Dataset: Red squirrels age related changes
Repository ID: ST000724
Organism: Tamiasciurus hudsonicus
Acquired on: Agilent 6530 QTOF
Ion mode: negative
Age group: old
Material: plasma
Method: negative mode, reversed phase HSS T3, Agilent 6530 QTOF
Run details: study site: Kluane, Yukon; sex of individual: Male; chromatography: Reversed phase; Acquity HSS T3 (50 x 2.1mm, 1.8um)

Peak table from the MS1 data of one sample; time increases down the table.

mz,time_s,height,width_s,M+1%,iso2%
327.217,1132,4.2e3,8,22,-
351.217,1132,3.3e3,5,23,-
343.249,1132,3.0e3,9,30,-
511.258,1132,2.1e3,7,-,-
655.304,1133,2.0e3,7,43,-
119.908,1133,1.9e3,72,-,-
627.375,1134,8.2e3,5,34,10
525.272,1134,3.3e3,5,26,-
357.192,1135,2.9e3,7,-,-
657.314,1135,2.7e3,10,36,-
265.852,1135,1.8e3,25,-,-
635.344,1136,3.1e3,6,50,-
329.233,1136,6.2e3,10,21,-
311.222,1136,2.9e3,5,21,-
267.161,1136,2.0e3,5,-,-
290.119,1137,3.0e3,5,-,-
407.278,1137,2.1e3,5,27,-
637.356,1137,1.9e3,9,-,-
213.149,1137,1.8e3,6,-,-
395.210,1137,1.7e3,6,26,-
345.183,1137,2.6e3,3,-,-
257.176,1138,4.6e3,5,-,-
331.248,1138,3.7e3,5,19,-
301.201,1139,1.8e3,6,-,-
211.170,1139,4.6e3,5,-,-
190.928,1139,1.8e3,65,-,-
255.160,1140,8.6e3,6,16,-
611.379,1140,2.0e3,5,-,-
345.160,1140,2.2e3,11,-,-
651.339,1141,2.8e3,6,36,25
266.103,1141,2.0e3,6,-,-
377.220,1141,1.9e3,5,-,-
475.285,1141,4.0e3,4,29,-
659.328,1141,3.9e3,8,-,-
491.231,1142,2.8e3,11,-,-
417.230,1142,1.9e3,5,-,-
174.956,1142,6.8e3,608,-,-
639.373,1142,3.0e3,5,45,15
201.149,1142,1.9e3,5,-,-
403.305,1143,1.8e3,4,30,-
